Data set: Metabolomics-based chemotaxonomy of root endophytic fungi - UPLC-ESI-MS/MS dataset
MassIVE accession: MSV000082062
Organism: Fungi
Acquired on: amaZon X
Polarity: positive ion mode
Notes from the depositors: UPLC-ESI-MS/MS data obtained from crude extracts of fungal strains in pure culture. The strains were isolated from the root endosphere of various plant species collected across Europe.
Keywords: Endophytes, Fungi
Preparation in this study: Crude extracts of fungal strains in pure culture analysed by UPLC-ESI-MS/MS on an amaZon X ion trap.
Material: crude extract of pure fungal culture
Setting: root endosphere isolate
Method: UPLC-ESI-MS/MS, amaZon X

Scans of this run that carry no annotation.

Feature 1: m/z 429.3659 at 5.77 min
167.023 (5), 194.976 (14), 291.054 (4), 300.038 (3), 364.989 (2), 398.110 (5), 406.068 (5), 406.682 (2), 407.121 (6), 407.387 (2), 408.028 (6), 408.288 (4), 408.924 (2), 409.197 (2), 410.135 (4), 411.114 (100), 412.112 (25), 413.138 (8)

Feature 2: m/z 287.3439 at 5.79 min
121.070 (13), 137.078 (9), 165.043 (6), 206.955 (28), 209.175 (6), 213.128 (7), 221.055 (11), 231.008 (9), 232.979 (6), 241.000 (45), 242.010 (7), 243.027 (11), 259.030 (22), 268.146 (8), 269.051 (100), 269.986 (13), 271.090 (6), 271.986 (5)

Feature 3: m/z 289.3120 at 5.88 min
103.114 (2), 121.050 (100), 122.065 (4), 123.084 (2), 193.022 (6), 194.936 (5), 201.068 (4), 204.963 (14), 209.024 (2), 215.049 (2), 220.993 (4), 229.038 (3), 231.003 (17), 243.021 (10), 245.066 (9), 246.997 (5), 271.078 (34), 272.104 (7)

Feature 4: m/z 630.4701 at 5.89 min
327.022 (15), 490.005 (15), 516.062 (28), 534.027 (19), 542.022 (11), 568.038 (47), 569.029 (13), 569.821 (11), 570.111 (10), 586.034 (57), 587.063 (22), 588.009 (11), 594.005 (56), 594.997 (35), 611.084 (12), 611.998 (100), 613.034 (26), 614.047 (25)

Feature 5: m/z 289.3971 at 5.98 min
121.078 (100), 165.039 (6), 193.061 (7), 204.935 (18), 209.050 (13), 231.034 (27), 232.950 (6), 242.057 (6), 243.109 (21), 245.023 (21), 246.989 (14), 259.000 (7), 261.124 (7), 269.031 (6), 270.019 (17), 271.058 (42), 272.115 (10), 273.052 (17)

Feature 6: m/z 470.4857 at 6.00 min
166.996 (10), 180.038 (48), 181.098 (4), 194.992 (10), 273.080 (2), 291.050 (5), 453.138 (100), 454.133 (27)

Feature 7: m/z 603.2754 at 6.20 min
220.068 (3), 271.012 (3), 289.076 (6), 311.089 (8), 312.062 (2), 313.062 (100), 314.017 (14), 317.057 (15), 318.133 (2), 398.209 (2), 416.014 (2), 558.990 (3), 570.023 (3), 573.158 (3), 574.231 (3), 585.073 (4), 586.122 (6), 587.215 (3)

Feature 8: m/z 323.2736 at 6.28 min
123.060 (54), 124.062 (5), 150.981 (6), 155.083 (54), 156.105 (4), 169.012 (100), 169.999 (5), 173.057 (12), 193.021 (3), 194.996 (7), 220.994 (4), 249.076 (8), 263.083 (6), 273.043 (18), 274.060 (5), 291.053 (41), 292.035 (4), 305.088 (25)

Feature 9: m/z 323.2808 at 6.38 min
123.066 (59), 124.078 (3), 141.085 (4), 150.941 (4), 155.094 (68), 169.011 (100), 170.056 (4), 173.080 (14), 194.956 (7), 220.980 (5), 247.055 (4), 249.078 (9), 263.091 (4), 273.063 (20), 291.059 (42), 292.066 (4), 305.072 (29)

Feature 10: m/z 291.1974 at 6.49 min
123.081 (20), 162.990 (4), 167.038 (12), 169.022 (6), 193.014 (22), 194.982 (28), 204.990 (8), 213.057 (9), 221.022 (4), 227.073 (7), 231.008 (14), 245.108 (10), 247.077 (8), 249.046 (4), 255.024 (12), 271.051 (9), 273.067 (100), 274.066 (5)

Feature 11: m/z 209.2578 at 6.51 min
105.142 (9), 123.097 (30), 132.967 (13), 133.118 (9), 135.018 (34), 137.069 (8), 145.053 (9), 147.069 (6), 148.084 (6), 149.011 (14), 162.147 (6), 163.076 (40), 165.174 (10), 167.080 (12), 176.980 (20), 188.956 (10), 190.995 (100), 193.015 (10)

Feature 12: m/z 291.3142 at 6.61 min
123.093 (53), 166.999 (21), 169.032 (15), 188.978 (8), 192.999 (70), 193.990 (10), 194.981 (48), 204.988 (10), 213.046 (19), 221.003 (17), 227.090 (12), 229.073 (7), 231.069 (15), 245.073 (12), 249.072 (6), 255.038 (16), 273.091 (100), 274.101 (12)
